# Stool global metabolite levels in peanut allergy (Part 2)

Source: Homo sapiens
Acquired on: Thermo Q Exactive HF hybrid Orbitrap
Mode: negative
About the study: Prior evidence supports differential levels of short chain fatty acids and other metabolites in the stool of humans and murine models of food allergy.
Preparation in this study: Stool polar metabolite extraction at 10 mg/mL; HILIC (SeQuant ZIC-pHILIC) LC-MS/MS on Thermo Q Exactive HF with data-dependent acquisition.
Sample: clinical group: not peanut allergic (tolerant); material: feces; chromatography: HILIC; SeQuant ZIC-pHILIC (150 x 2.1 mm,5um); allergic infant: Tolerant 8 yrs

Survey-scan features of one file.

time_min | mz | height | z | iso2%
3.27 | 255.1712 | 7.0e4 | - | -
3.27 | 279.1352 | 5.7e4 | - | -
3.27 | 293.1591 | 5.3e4 | - | -
3.27 | 542.3783 | 5.1e4 | - | -
3.29 | 497.3483 | 3.0e5 | 1 | -
3.29 | 211.1448 | 2.9e5 | - | -
3.29 | 259.1815 | 2.7e5 | - | -
3.29 | 328.1192 | 2.6e5 | - | -
3.29 | 445.1899 | 2.5e5 | - | -
3.29 | 275.1307 | 2.5e5 | - | -
3.29 | 235.6187 | 2.1e5 | - | -
3.29 | 187.0883 | 2.0e5 | - | -
3.29 | 521.3485 | 2.0e5 | 1 | -
3.29 | 235.1626 | 2.0e5 | - | -
3.29 | 284.1996 | 1.5e5 | - | -
3.29 | 240.1238 | 1.4e5 | - | -
3.29 | 208.0976 | 1.4e5 | - | -
3.29 | 209.0929 | 1.3e5 | - | -
3.29 | 373.2592 | 1.3e5 | - | -
3.29 | 273.1785 | 1.3e5 | - | -
3.29 | 227.0921 | 1.2e5 | - | -
3.29 | 319.2031 | 1.1e5 | - | -
3.29 | 191.1362 | 1.1e5 | - | -
3.29 | 291.1890 | 1.1e5 | - | -
3.29 | 249.1784 | 1.0e5 | - | -
3.29 | 242.1033 | 9.9e4 | - | -
3.29 | 305.1182 | 9.5e4 | - | -
3.29 | 545.3170 | 9.0e4 | - | -
3.29 | 349.2019 | 8.7e4 | - | -
3.29 | 535.3276 | 8.2e4 | - | -
3.29 | 677.3950 | 6.0e4 | - | -
3.33 | 449.3270 | 3.1e5 | 1 | -
3.33 | 270.1838 | 2.5e5 | 2 | -
3.33 | 241.0723 | 2.4e5 | - | -
3.33 | 391.4248 | 2.1e5 | - | -
3.33 | 244.6240 | 2.1e5 | - | -
3.33 | 190.1282 | 2.1e5 | - | -
3.33 | 263.1300 | 2.0e5 | 2 | -
3.33 | 264.1384 | 1.8e5 | - | -
3.33 | 399.1847 | 1.7e5 | - | -
3.33 | 245.6488 | 1.6e5 | - | -
3.33 | 555.3544 | 1.6e5 | - | -
3.33 | 188.1127 | 1.5e5 | - | -
3.33 | 448.3061 | 1.5e5 | - | -
3.33 | 378.1560 | 1.4e5 | - | -
3.33 | 244.0651 | 1.3e5 | - | -
3.33 | 427.3065 | 1.2e5 | - | -
3.33 | 519.3325 | 1.2e5 | - | -
3.33 | 212.0960 | 1.2e5 | - | -
3.33 | 291.1604 | 1.1e5 | - | -
3.33 | 121.0649 | 1.1e5 | - | -
3.33 | 85.0283 | 1.1e5 | - | -
3.33 | 475.3064 | 1.1e5 | - | -
3.33 | 381.2644 | 1.1e5 | - | -
3.33 | 244.1392 | 1.1e5 | - | -
3.33 | 262.1500 | 1.1e5 | - | -
3.33 | 553.3379 | 1.0e5 | - | -
3.33 | 248.1524 | 1.0e5 | - | -
3.33 | 344.1502 | 1.0e5 | - | -
3.33 | 360.1937 | 1.0e5 | - | -
3.33 | 124.0761 | 8.6e4 | - | -
3.33 | 106.0403 | 7.4e4 | - | -
3.36 | 493.3172 | 3.3e5 | 1 | -
3.36 | 274.1864 | 3.0e5 | - | -
3.36 | 463.3060 | 2.6e5 | - | -
3.36 | 449.2908 | 2.6e5 | - | -
3.36 | 539.3585 | 2.6e5 | - | -
3.36 | 313.1078 | 2.4e5 | - | -
3.36 | 189.1204 | 2.3e5 | - | -
3.36 | 225.0595 | 2.1e5 | - | -
3.36 | 447.3114 | 1.9e5 | - | -
3.36 | 401.2546 | 1.8e5 | - | -
3.36 | 278.1813 | 1.7e5 | - | -
3.36 | 271.1665 | 1.6e5 | - | -
3.36 | 379.2492 | 1.6e5 | - | -
3.36 | 255.1145 | 1.5e5 | - | -
3.36 | 257.0817 | 1.4e5 | - | -
3.36 | 233.6211 | 1.4e5 | - | -
3.36 | 467.2414 | 1.3e5 | - | -
3.36 | 443.3013 | 1.2e5 | - | -
3.36 | 212.1290 | 1.1e5 | - | -
3.36 | 276.1656 | 1.1e5 | - | -
3.36 | 466.3257 | 8.7e4 | - | -
3.36 | 435.2747 | 8.2e4 | - | -
3.36 | 321.1708 | 8.2e4 | - | -
3.36 | 220.0938 | 6.8e4 | - | -
3.39 | 469.3169 | 2.9e5 | 1 | -
3.39 | 269.6776 | 2.7e5 | - | -
3.39 | 211.0973 | 2.4e5 | - | -
3.39 | 391.1471 | 2.3e5 | - | -
3.39 | 285.2070 | 2.0e5 | - | -
3.39 | 437.2906 | 1.9e5 | - | -
3.39 | 130.0866 | 1.7e5 | - | -
3.39 | 277.1730 | 1.7e5 | - | -
3.39 | 541.3750 | 1.7e5 | - | -
3.39 | 215.1361 | 1.6e5 | - | -
3.39 | 487.3428 | 1.5e5 | - | -
3.39 | 537.3434 | 1.5e5 | - | -
3.39 | 365.2329 | 1.4e5 | - | -
3.39 | 183.1205 | 1.4e5 | - | -
3.39 | 281.1760 | 1.4e5 | - | -
3.39 | 468.3047 | 1.2e5 | - | -
3.39 | 153.0188 | 1.0e5 | - | -
3.39 | 447.2753 | 9.8e4 | - | -
3.39 | 209.1015 | 9.6e4 | - | -
3.39 | 234.6113 | 9.1e4 | - | -
3.39 | 283.1295 | 8.4e4 | - | -
3.39 | 204.6274 | 6.2e4 | - | -
3.43 | 232.1188 | 2.7e5 | - | -
3.43 | 328.2230 | 2.4e5 | - | -
3.43 | 435.3114 | 2.1e5 | - | -
3.43 | 337.1587 | 1.9e5 | - | -
3.43 | 180.0805 | 1.8e5 | - | -
3.43 | 239.0668 | 1.7e5 | - | -
3.43 | 348.1924 | 1.5e5 | - | -
3.43 | 237.1131 | 1.4e5 | - | -
3.43 | 210.6276 | 1.4e5 | - | -
3.43 | 312.1765 | 1.3e5 | - | -
3.43 | 214.1080 | 1.2e5 | - | -
3.43 | 351.1923 | 1.1e5 | - | -
3.43 | 461.2908 | 1.1e5 | - | -
3.43 | 329.1969 | 8.6e4 | - | -
3.46 | 107.0295 | 2.8e5 | - | -
3.46 | 93.0335 | 2.5e5 | - | -
3.46 | 251.1036 | 1.9e5 | - | -
3.46 | 409.1903 | 1.6e5 | - | -
3.46 | 143.0762 | 1.6e5 | - | -
3.46 | 186.0804 | 1.5e5 | - | -
3.46 | 228.1237 | 1.1e5 | - | -
3.50 | 130.0655 | 2.7e5 | - | -
3.50 | 218.1413 | 2.6e5 | - | -
3.50 | 226.1083 | 2.5e5 | - | -
3.50 | 481.3168 | 1.7e5 | - | -
3.50 | 347.2435 | 1.6e5 | - | -
3.50 | 291.1437 | 1.4e5 | - | -
3.50 | 272.1359 | 1.4e5 | - | -
3.50 | 451.3430 | 1.3e5 | - | -
3.50 | 351.2176 | 1.2e5 | - | -
3.50 | 195.1205 | 9.3e4 | - | -
3.50 | 393.2649 | 8.0e4 | - | -
3.53 | 421.2595 | 3.2e5 | - | -
3.53 | 221.1467 | 3.2e5 | - | -
3.53 | 397.2594 | 3.2e5 | - | -
3.53 | 229.1442 | 3.0e5 | - | -
3.53 | 228.1361 | 2.9e5 | - | -
3.53 | 465.3219 | 2.8e5 | - | -
3.53 | 196.1099 | 2.8e5 | - | -
3.53 | 353.2330 | 2.8e5 | - | -
3.53 | 334.1771 | 2.8e5 | - | -
3.53 | 226.1390 | 2.6e5 | - | -
3.53 | 237.1240 | 2.6e5 | - | -
3.53 | 399.2746 | 2.5e5 | - | -
3.53 | 217.1335 | 2.5e5 | - | -
3.53 | 253.1443 | 2.5e5 | - | -
3.53 | 223.1336 | 2.4e5 | - | -
3.53 | 113.0048 | 2.4e5 | - | -
3.53 | 209.1178 | 2.4e5 | - | -
3.53 | 204.1076 | 2.3e5 | - | -
3.53 | 214.6090 | 2.3e5 | - | -
3.53 | 162.0963 | 2.2e5 | - | -
3.53 | 176.6143 | 2.2e5 | - | -
3.53 | 195.0859 | 2.2e5 | - | -
3.53 | 203.1179 | 2.2e5 | - | -
3.53 | 301.2020 | 2.2e5 | - | -
3.53 | 267.1601 | 2.2e5 | - | -
3.53 | 315.1813 | 2.2e5 | - | -
3.53 | 195.0657 | 2.2e5 | - | -
3.53 | 263.1580 | 2.1e5 | - | -
3.53 | 609.3274 | 2.1e5 | - | -
3.53 | 491.2853 | 2.0e5 | - | -
3.53 | 193.1153 | 2.0e5 | - | -
3.53 | 192.1254 | 1.9e5 | - | -
3.53 | 136.0684 | 1.9e5 | - | -
3.53 | 225.1312 | 1.9e5 | - | -
3.53 | 208.1280 | 1.9e5 | - | -
3.53 | 467.3371 | 1.8e5 | - | -
3.53 | 364.1874 | 1.8e5 | - | -
3.53 | 253.1193 | 1.7e5 | - | -
3.53 | 240.1545 | 1.7e5 | - | -
3.53 | 347.2078 | 1.7e5 | - | -
3.53 | 367.6919 | 1.6e5 | - | -
3.53 | 491.3011 | 1.6e5 | - | -
3.53 | 269.1131 | 1.6e5 | - | -
3.53 | 227.1467 | 1.6e5 | - | -
3.53 | 509.3114 | 1.6e5 | - | -
3.53 | 290.1362 | 1.5e5 | - | -
3.53 | 226.1207 | 1.4e5 | - | -
3.53 | 328.1712 | 1.4e5 | - | -
3.53 | 146.0604 | 1.4e5 | - | -
3.53 | 317.1393 | 1.4e5 | - | -
3.53 | 217.1153 | 1.4e5 | - | -
3.53 | 316.1660 | 1.4e5 | - | -
3.53 | 312.1581 | 1.3e5 | - | -
3.53 | 269.1398 | 1.3e5 | - | -
3.53 | 479.3014 | 1.3e5 | - | -
3.53 | 408.1456 | 1.3e5 | - | -
3.53 | 485.3116 | 1.3e5 | - | -
3.53 | 210.1074 | 1.2e5 | - | -
3.53 | 313.2018 | 1.2e5 | - | -
3.53 | 213.1128 | 1.2e5 | - | -
